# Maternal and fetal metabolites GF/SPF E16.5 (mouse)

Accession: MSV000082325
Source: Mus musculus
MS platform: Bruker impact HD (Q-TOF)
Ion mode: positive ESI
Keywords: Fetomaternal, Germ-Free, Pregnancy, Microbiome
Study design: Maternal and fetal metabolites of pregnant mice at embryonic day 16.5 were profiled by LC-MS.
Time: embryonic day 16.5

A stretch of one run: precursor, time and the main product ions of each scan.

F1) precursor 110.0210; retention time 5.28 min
peaks <- data.frame(mass_to_charge = c(101.0463, 99.0121, 95.0114, 87.0046, 82.9814, 78.0009),
  rel = c(0.28, 0.22, 0.28, 1.00, 0.22, 0.37))

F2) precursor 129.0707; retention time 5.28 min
peaks <- data.frame(mass_to_charge = c(129.0708, 119.0144, 110.9802, 105.0224, 100.9938),
  rel = c(1.00, 0.10, 0.11, 0.09, 0.06))

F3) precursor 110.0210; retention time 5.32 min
peaks <- data.frame(mass_to_charge = c(110.0227, 99.0137, 96.0102, 87.0033, 82.9966, 77.9990, 77.0211, 77.0032),
  rel = c(0.11, 0.47, 0.12, 1.00, 0.14, 0.12, 0.15, 0.17))

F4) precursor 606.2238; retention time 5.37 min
peaks <- data.frame(mass_to_charge = c(432.9671, 430.9858, 417.0030, 308.0901, 300.1417, 299.1400, 254.1160, 240.1148, 239.1256, 226.1201, 225.0975, 181.0948, 120.0810, 86.0986),
  rel = c(0.06, 0.08, 0.07, 0.09, 0.37, 1.00, 0.06, 0.06, 0.07, 0.07, 0.06, 0.06, 0.06, 0.06))

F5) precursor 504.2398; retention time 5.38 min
peaks <- data.frame(mass_to_charge = c(487.0435, 486.2284, 438.9724, 417.9358, 349.9723, 309.0544, 308.0899, 301.0150, 291.0199, 179.0456, 136.0488, 111.1169, 99.9885, 84.0456),
  rel = c(0.13, 0.32, 0.14, 0.14, 0.15, 0.13, 1.00, 0.16, 0.15, 0.34, 0.13, 0.21, 0.12, 0.15))

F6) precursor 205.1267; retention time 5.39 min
peaks <- data.frame(mass_to_charge = c(205.1273, 202.1072, 196.0704, 188.1153, 187.1184, 183.0196, 178.0219, 166.0165, 145.1042, 145.0071, 144.9858, 123.9642, 121.0297, 120.9811),
  rel = c(1.00, 0.10, 0.12, 0.14, 0.18, 0.14, 0.14, 0.11, 0.19, 0.11, 0.14, 0.11, 0.10, 0.13))

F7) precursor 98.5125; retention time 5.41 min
peaks <- data.frame(mass_to_charge = c(96.0122, 95.0089, 87.0515, 86.0085, 77.9992),
  rel = c(0.67, 0.70, 0.27, 0.65, 1.00))

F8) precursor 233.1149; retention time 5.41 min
peaks <- data.frame(mass_to_charge = c(233.1180, 223.0091, 222.1069, 221.9259, 211.9841, 210.0210, 209.0619, 204.9727, 193.9952, 190.0955, 112.9884, 95.0482),
  rel = c(1.00, 0.08, 0.07, 0.07, 0.09, 0.12, 0.07, 0.12, 0.10, 0.11, 0.09, 0.11))

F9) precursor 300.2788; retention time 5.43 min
peaks <- data.frame(mass_to_charge = c(300.2791, 273.7712, 267.0503, 263.7297, 261.1785, 256.1090, 235.1630, 233.1163, 209.1565, 173.1391, 161.0154, 144.0005, 140.1472, 119.8367),
  rel = c(1.00, 0.07, 0.05, 0.06, 0.07, 0.07, 0.07, 0.07, 0.07, 0.07, 0.06, 0.06, 0.17, 0.05))

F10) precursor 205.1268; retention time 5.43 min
peaks <- data.frame(mass_to_charge = c(205.1256, 192.1051, 187.1138, 177.9998, 165.0114, 163.1139, 162.0482, 159.0100, 145.0018, 122.9632, 122.0543, 113.0585, 102.9637, 100.9922),
  rel = c(1.00, 0.17, 0.19, 0.15, 0.24, 0.17, 0.15, 0.19, 0.13, 0.14, 0.14, 0.11, 0.13, 0.14))

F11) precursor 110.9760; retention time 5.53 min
peaks <- data.frame(mass_to_charge = c(108.1320, 104.9960, 102.9477, 99.9444, 99.0863, 99.0134, 96.0136, 90.0072, 88.9523, 88.0208, 88.0032, 87.0049, 78.0015),
  rel = c(0.07, 0.11, 0.09, 0.06, 0.05, 0.78, 0.19, 0.24, 0.14, 0.13, 0.10, 1.00, 0.46))

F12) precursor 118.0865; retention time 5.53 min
peaks <- data.frame(mass_to_charge = c(118.0866, 98.9773, 98.0317),
  rel = c(1.00, 0.07, 0.08))

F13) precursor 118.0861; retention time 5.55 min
peaks <- data.frame(mass_to_charge = c(118.0848, 115.0589, 113.0251, 108.0159, 89.0000, 85.9463),
  rel = c(1.00, 0.15, 0.17, 0.14, 0.11, 0.15))

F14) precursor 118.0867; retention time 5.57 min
peaks <- data.frame(mass_to_charge = c(118.0871, 116.0569, 76.0111),
  rel = c(1.00, 0.07, 0.05))

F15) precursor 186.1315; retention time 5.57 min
peaks <- data.frame(mass_to_charge = c(186.1303, 181.1358, 181.0083, 164.0314, 164.0111, 163.1146, 163.0083, 145.9293, 144.9991, 144.0235, 140.0004, 127.0939, 98.9751, 75.0258),
  rel = c(0.54, 0.16, 0.16, 0.24, 0.17, 1.00, 0.32, 0.13, 0.13, 0.34, 0.13, 0.25, 0.41, 0.14))

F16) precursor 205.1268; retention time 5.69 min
peaks <- data.frame(mass_to_charge = c(205.1258, 187.1147, 184.0153, 183.0063, 181.9907, 181.0480, 177.0177, 171.0854, 169.0903, 167.0994, 163.1186, 149.0960, 139.9966, 119.0837),
  rel = c(1.00, 0.33, 0.14, 0.16, 0.22, 0.10, 0.11, 0.14, 0.13, 0.13, 0.18, 0.12, 0.14, 0.10))

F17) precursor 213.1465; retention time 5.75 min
peaks <- data.frame(mass_to_charge = c(213.1464, 196.1266, 195.1192, 193.0324, 176.0614, 172.9765, 172.9530, 168.9975, 152.9677, 149.9615, 147.9519, 143.0068, 142.0267, 124.0482),
  rel = c(1.00, 0.10, 0.13, 0.11, 0.10, 0.16, 0.11, 0.13, 0.09, 0.09, 0.15, 0.09, 0.09, 0.15))

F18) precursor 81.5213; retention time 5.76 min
peaks <- data.frame(mass_to_charge = c(79.0181, 76.5157),
  rel = c(1.00, 0.12))

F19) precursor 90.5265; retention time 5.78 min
peaks <- data.frame(mass_to_charge = c(87.0049, 82.9982, 77.9986),
  rel = c(1.00, 0.10, 0.21))

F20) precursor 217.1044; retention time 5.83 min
peaks <- data.frame(mass_to_charge = c(217.1033, 210.9786, 199.1169, 195.0199, 193.0008, 174.9568, 170.9902, 168.9804, 155.9726, 140.0014, 110.9725, 104.0117, 95.0166, 77.0055),
  rel = c(1.00, 0.07, 0.13, 0.09, 0.14, 0.12, 0.09, 0.07, 0.08, 0.10, 0.07, 0.11, 0.08, 0.09))

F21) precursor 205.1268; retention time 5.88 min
peaks <- data.frame(mass_to_charge = c(196.9736, 188.0712, 187.1150, 183.9210, 183.0383, 181.9742, 171.0898, 163.0993, 156.9853, 150.9628, 145.1028, 142.0050, 103.0236, 100.9917),
  rel = c(0.20, 0.10, 1.00, 0.13, 0.10, 0.11, 0.11, 0.14, 0.12, 0.15, 0.20, 0.17, 0.14, 0.09))

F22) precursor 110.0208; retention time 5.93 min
peaks <- data.frame(mass_to_charge = c(110.0199, 100.0338, 97.9927, 96.0126, 87.0043, 82.9969, 78.0000),
  rel = c(0.34, 0.32, 0.52, 0.57, 1.00, 0.22, 0.62))

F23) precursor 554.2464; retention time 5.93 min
peaks <- data.frame(mass_to_charge = c(554.2459, 537.2352, 536.2221, 518.2341, 502.0011, 500.2157, 479.8462, 475.4659, 462.9732, 414.2790, 386.0354, 341.3773, 324.0884, 204.9675),
  rel = c(1.00, 0.10, 0.09, 0.04, 0.04, 0.09, 0.04, 0.04, 0.04, 0.05, 0.04, 0.04, 0.04, 0.04))

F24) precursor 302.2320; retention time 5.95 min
peaks <- data.frame(mass_to_charge = c(302.2311, 266.2260, 257.0359, 256.9352, 243.1562, 242.9640, 216.1417, 196.9824, 189.0970, 182.0262, 174.9739, 172.9976, 141.1266, 85.0275),
  rel = c(1.00, 0.10, 0.08, 0.09, 0.14, 0.10, 0.09, 0.10, 0.10, 0.09, 0.11, 0.09, 0.10, 0.22))

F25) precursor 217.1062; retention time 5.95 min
peaks <- data.frame(mass_to_charge = c(217.1058, 204.0470, 202.1446, 193.0275, 177.0084, 172.9953, 158.0214, 156.9827, 149.0085, 148.0055, 144.0256, 135.9252, 133.9284, 107.9694),
  rel = c(1.00, 0.12, 0.15, 0.10, 0.11, 0.14, 0.15, 0.09, 0.09, 0.15, 0.10, 0.08, 0.09, 0.13))

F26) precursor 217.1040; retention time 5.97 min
peaks <- data.frame(mass_to_charge = c(217.1033, 196.0931, 192.9944, 192.9713, 177.0191, 176.0289, 158.0133, 153.0175, 149.0268, 139.9881, 132.9622, 128.0681, 116.9843, 114.0546),
  rel = c(1.00, 0.12, 0.08, 0.11, 0.14, 0.08, 0.12, 0.18, 0.09, 0.08, 0.15, 0.08, 0.10, 0.11))

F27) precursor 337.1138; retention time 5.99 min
peaks <- data.frame(mass_to_charge = c(335.2202, 309.0127, 306.2088, 279.1074, 262.9213, 261.0479, 255.0408, 246.0536, 244.9767, 239.0920, 220.9791, 200.9598, 186.9578, 142.9528),
  rel = c(1.00, 0.77, 0.64, 0.67, 0.67, 0.72, 0.80, 0.95, 0.97, 0.64, 0.77, 0.72, 0.59, 0.56))

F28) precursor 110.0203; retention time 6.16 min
peaks <- data.frame(mass_to_charge = c(106.0059, 100.9420, 99.9993, 98.0149, 97.0098, 96.0087, 91.0278, 87.0043, 82.9977, 78.0027),
  rel = c(0.16, 0.13, 0.26, 0.21, 0.26, 0.42, 0.22, 1.00, 0.25, 0.50))

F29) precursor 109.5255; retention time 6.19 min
peaks <- data.frame(mass_to_charge = c(99.0156, 98.0167, 96.0069, 87.0059, 82.9978, 77.9982, 76.9997),
  rel = c(0.22, 0.32, 0.35, 1.00, 0.26, 0.63, 0.23))

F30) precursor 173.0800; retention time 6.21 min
peaks <- data.frame(mass_to_charge = c(173.0826, 167.0079, 165.0088, 150.9405, 150.0166, 143.0065, 131.9336, 125.9825, 90.9050, 79.0547),
  rel = c(1.00, 0.09, 0.15, 0.07, 0.15, 0.07, 0.50, 0.10, 0.10, 0.15))

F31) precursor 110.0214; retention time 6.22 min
peaks <- data.frame(mass_to_charge = c(110.0199, 99.9514, 99.0565, 99.0138, 98.0138, 97.9960, 96.0047, 87.0039, 82.9899, 77.9983),
  rel = c(0.14, 0.17, 0.16, 0.95, 0.14, 0.16, 0.11, 1.00, 0.12, 0.41))

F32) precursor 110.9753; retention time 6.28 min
peaks <- data.frame(mass_to_charge = c(110.9746, 100.0249, 99.0156, 97.0002, 96.0112, 87.0047, 78.0006),
  rel = c(1.00, 0.24, 0.58, 0.29, 0.82, 0.52, 0.66))

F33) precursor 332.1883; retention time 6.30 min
peaks <- data.frame(mass_to_charge = c(332.1865, 286.1851, 268.9336, 264.9602, 258.1198, 257.0732, 230.1241, 229.2000, 212.1098, 177.0762, 169.9246, 151.0624, 131.0029, 76.0227),
  rel = c(1.00, 0.10, 0.08, 0.10, 0.08, 0.07, 0.23, 0.09, 0.07, 0.10, 0.08, 0.08, 0.07, 0.07))

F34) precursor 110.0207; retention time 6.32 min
peaks <- data.frame(mass_to_charge = c(99.0130, 97.0076, 96.0133, 88.0055, 87.0048, 86.0080, 78.0032, 77.0008),
  rel = c(0.14, 0.18, 0.19, 0.33, 1.00, 0.14, 0.23, 0.28))

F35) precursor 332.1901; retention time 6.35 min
peaks <- data.frame(mass_to_charge = c(332.1925, 276.1286, 268.0157, 267.9635, 263.9803, 213.1100, 202.9249, 199.1521, 195.0808, 181.0361, 164.8707, 144.9935, 132.0099, 126.1255),
  rel = c(1.00, 0.13, 0.08, 0.08, 0.08, 0.07, 0.07, 0.07, 0.06, 0.07, 0.08, 0.07, 0.11, 0.12))

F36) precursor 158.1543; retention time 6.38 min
peaks <- data.frame(mass_to_charge = c(158.1547, 155.0500, 153.9345, 152.9958, 139.9848, 131.9997, 131.0885, 125.0000, 116.9869, 116.0326, 115.9624, 101.0312, 98.9786, 82.9283),
  rel = c(1.00, 0.07, 0.05, 0.06, 0.06, 0.06, 0.06, 0.08, 0.10, 0.06, 0.04, 0.04, 0.20, 0.03))

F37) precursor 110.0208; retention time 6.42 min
peaks <- data.frame(mass_to_charge = c(100.0106, 99.9634, 99.0133, 87.0045, 86.0071, 82.9960, 77.9996),
  rel = c(0.22, 0.09, 0.33, 1.00, 0.51, 0.25, 0.53))

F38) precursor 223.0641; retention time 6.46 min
peaks <- data.frame(mass_to_charge = c(223.0649, 209.0367, 209.0133, 207.0321, 205.1957, 195.1272, 191.0010, 188.0302, 158.0196, 137.0597, 135.0463, 121.0625, 119.0402, 101.9441),
  rel = c(1.00, 0.13, 0.36, 0.71, 0.13, 0.21, 0.42, 0.21, 0.15, 0.11, 0.18, 0.13, 0.21, 0.11))

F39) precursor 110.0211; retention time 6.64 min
peaks <- data.frame(mass_to_charge = c(100.0139, 98.0161, 96.0072, 90.9900, 87.0055, 77.9998),
  rel = c(0.36, 0.54, 0.48, 0.46, 0.82, 1.00))

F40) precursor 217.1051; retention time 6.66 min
peaks <- data.frame(mass_to_charge = c(217.1043, 204.0518, 193.0776, 192.9934, 185.9602, 178.0227, 176.9937, 175.0329, 174.9578, 158.9981, 155.9649, 151.0067, 133.9276, 83.0222),
  rel = c(1.00, 0.10, 0.11, 0.11, 0.08, 0.08, 0.09, 0.18, 0.12, 0.08, 0.07, 0.10, 0.07, 0.11))

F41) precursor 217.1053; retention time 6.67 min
peaks <- data.frame(mass_to_charge = c(217.1031, 215.0936, 204.8838, 198.0158, 197.1040, 192.9740, 182.1053, 174.9890, 174.9598, 170.9845, 160.9601, 159.0081, 152.8993, 138.9707),
  rel = c(1.00, 0.09, 0.10, 0.11, 0.11, 0.08, 0.06, 0.10, 0.08, 0.11, 0.05, 0.06, 0.11, 0.08))

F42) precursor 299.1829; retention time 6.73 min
peaks <- data.frame(mass_to_charge = c(299.1838, 283.1728, 277.0121, 275.1174, 272.0645, 266.9729, 263.2207, 258.9292, 257.0066, 196.9630, 183.0241, 137.9615, 123.0518, 81.0685),
  rel = c(1.00, 0.11, 0.09, 0.06, 0.06, 0.07, 0.06, 0.06, 0.07, 0.06, 0.07, 0.05, 0.07, 0.06))

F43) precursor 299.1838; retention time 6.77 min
peaks <- data.frame(mass_to_charge = c(299.1847, 276.8977, 258.0022, 247.1000, 229.0620, 215.0170, 211.0716, 209.0831, 194.0528, 192.9814, 188.9662, 169.1663, 167.0934, 163.0134),
  rel = c(1.00, 0.09, 0.14, 0.09, 0.10, 0.12, 0.09, 0.08, 0.11, 0.15, 0.11, 0.11, 0.09, 0.11))

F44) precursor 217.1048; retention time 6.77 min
peaks <- data.frame(mass_to_charge = c(217.1061, 207.0530, 188.0496, 187.9817, 177.9843, 176.0251, 174.9897, 165.0136, 153.0084, 146.9965, 141.0706, 141.0008, 140.0003, 132.9635),
  rel = c(1.00, 0.12, 0.07, 0.12, 0.08, 0.14, 0.14, 0.14, 0.15, 0.10, 0.26, 0.10, 0.19, 0.17))

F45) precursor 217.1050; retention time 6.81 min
peaks <- data.frame(mass_to_charge = c(217.1062, 214.1054, 205.0525, 195.1128, 186.0185, 185.0134, 169.0468, 164.0010, 153.9313, 145.0137, 132.9744, 129.0757, 119.0042, 116.9839),
  rel = c(1.00, 0.08, 0.10, 0.15, 0.08, 0.10, 0.08, 0.10, 0.08, 0.08, 0.11, 0.14, 0.11, 0.07))

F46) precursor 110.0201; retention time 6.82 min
peaks <- data.frame(mass_to_charge = c(110.0192, 102.0154, 98.0134, 96.0132, 92.0472, 90.9473, 87.9967, 87.0036, 79.0005, 77.9994),
  rel = c(0.26, 0.16, 0.46, 0.28, 0.18, 0.21, 0.30, 1.00, 0.29, 0.29))

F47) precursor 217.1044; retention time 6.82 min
peaks <- data.frame(mass_to_charge = c(217.1066, 205.0263, 204.0544, 202.1062, 195.0165, 184.9581, 180.9489, 174.9579, 159.0978, 131.0035, 128.9829, 112.9906, 111.0810, 98.9759),
  rel = c(1.00, 0.09, 0.09, 0.08, 0.14, 0.08, 0.07, 0.13, 0.08, 0.10, 0.14, 0.10, 0.07, 0.07))

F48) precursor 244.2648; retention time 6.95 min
peaks <- data.frame(mass_to_charge = c(244.2615, 230.0149, 221.0797, 218.0432, 217.1121, 199.0759, 193.9983, 190.0011, 177.0243, 165.0551, 160.9840, 154.0723),
  rel = c(1.00, 0.08, 0.09, 0.07, 0.05, 0.10, 0.08, 0.07, 0.07, 0.06, 0.05, 0.06))

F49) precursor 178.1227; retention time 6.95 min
peaks <- data.frame(mass_to_charge = c(178.1215, 169.0146, 165.0053, 140.9935, 129.0787, 121.0871, 119.0488, 116.9820, 98.9725, 91.0540, 84.9601),
  rel = c(1.00, 0.11, 0.10, 0.07, 0.16, 0.05, 0.14, 0.06, 0.07, 0.08, 0.17))

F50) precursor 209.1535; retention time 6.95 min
peaks <- data.frame(mass_to_charge = c(209.1526, 193.1290, 183.0134, 167.0860, 159.0811, 150.0658, 149.0631, 149.0136, 148.0988, 131.0038, 126.0436, 125.9891, 99.9856, 84.9594),
  rel = c(1.00, 0.14, 0.16, 0.10, 0.09, 0.11, 0.10, 0.09, 0.09, 0.09, 0.11, 0.34, 0.09, 0.20))

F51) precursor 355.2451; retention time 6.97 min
peaks <- data.frame(mass_to_charge = c(350.9951, 274.2201, 261.0185, 258.0973, 256.1220, 235.1462, 231.1456, 230.1441, 229.0782, 218.9896, 156.1376, 140.0832, 127.0066, 85.0256),
  rel = c(1.00, 0.59, 0.78, 0.66, 0.59, 0.66, 0.80, 0.59, 0.59, 0.66, 0.85, 0.63, 0.68, 0.56))

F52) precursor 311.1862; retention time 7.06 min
peaks <- data.frame(mass_to_charge = c(311.1901, 309.1270, 287.0063, 280.9291, 266.8950, 255.1245, 237.1126, 209.1173, 140.1421, 137.0600, 136.9294, 136.0034, 118.0927, 85.1026),
  rel = c(0.31, 0.17, 0.12, 0.15, 0.16, 0.43, 0.78, 1.00, 0.13, 0.11, 0.14, 0.11, 0.13, 0.13))

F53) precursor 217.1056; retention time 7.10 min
peaks <- data.frame(mass_to_charge = c(217.1031, 194.1451, 193.0077, 181.0258, 169.9451, 158.0143, 152.9724, 151.9364, 133.9290, 132.9582, 128.9844, 112.0073, 93.0652, 91.0559),
  rel = c(1.00, 0.12, 0.09, 0.12, 0.08, 0.15, 0.09, 0.07, 0.09, 0.05, 0.07, 0.07, 0.12, 0.10))

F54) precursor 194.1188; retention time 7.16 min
peaks <- data.frame(mass_to_charge = c(194.1192, 184.0966, 173.8865, 157.9854, 152.0056, 149.0568, 136.0482, 135.0471, 132.1059, 89.0598, 89.0073),
  rel = c(1.00, 0.11, 0.04, 0.08, 0.07, 0.07, 0.11, 0.19, 0.09, 0.07, 0.04))

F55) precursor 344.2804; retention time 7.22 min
peaks <- data.frame(mass_to_charge = c(344.2786, 334.8680, 325.2512, 314.9154, 301.1249, 285.2053, 264.2403, 254.2632, 252.1289, 240.2418, 197.0227, 163.0775, 95.0874, 85.0278),
  rel = c(1.00, 0.04, 0.04, 0.03, 0.03, 0.09, 0.03, 0.03, 0.03, 0.04, 0.03, 0.03, 0.05, 0.19))

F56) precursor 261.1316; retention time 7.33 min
peaks <- data.frame(mass_to_charge = c(261.1296, 236.9406, 212.0007, 204.9711, 203.0309, 195.0225, 192.9814, 186.9240, 182.9952, 167.0833, 158.9958, 135.0078, 119.0054, 98.9731),
  rel = c(1.00, 0.05, 0.07, 0.05, 0.08, 0.09, 0.09, 0.06, 0.07, 0.08, 0.06, 0.10, 0.06, 0.09))

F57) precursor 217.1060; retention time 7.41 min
peaks <- data.frame(mass_to_charge = c(217.1045, 206.0958, 203.0956, 201.2154, 194.0043, 193.2082, 176.9963, 175.9820, 155.9727, 152.9693, 140.9957, 133.9594, 133.9311, 129.9987),
  rel = c(1.00, 0.09, 0.09, 0.06, 0.07, 0.07, 0.07, 0.07, 0.06, 0.16, 0.18, 0.07, 0.20, 0.09))

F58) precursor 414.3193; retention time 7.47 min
peaks <- data.frame(mass_to_charge = c(414.3225, 412.2173, 372.1481, 345.2164, 337.2386, 290.9611, 267.1951, 253.0303, 147.0319, 145.0432, 141.0216, 136.0469, 119.0863, 85.0275),
  rel = c(1.00, 0.10, 0.13, 0.08, 0.09, 0.08, 0.10, 0.12, 0.09, 0.08, 0.10, 0.08, 0.50, 0.14))

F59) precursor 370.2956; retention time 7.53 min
peaks <- data.frame(mass_to_charge = c(370.2941, 368.2596, 357.6679, 330.9712, 325.9429, 293.1494, 283.9017, 268.2608, 256.0144, 144.9897, 144.1017, 121.0909, 85.0294, 82.0717),
  rel = c(1.00, 0.09, 0.06, 0.05, 0.06, 0.06, 0.06, 0.11, 0.05, 0.07, 0.06, 0.05, 0.24, 0.06))

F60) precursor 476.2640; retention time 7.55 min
peaks <- data.frame(mass_to_charge = c(476.2706, 434.6888, 416.2158, 416.1756, 415.2121, 404.9929, 281.1400, 208.0539, 184.0704, 135.0802, 133.0637, 129.0530, 120.0880, 119.0859),
  rel = c(0.29, 0.07, 0.17, 0.06, 0.71, 0.05, 0.22, 0.05, 0.09, 0.30, 0.05, 0.05, 0.06, 1.00))
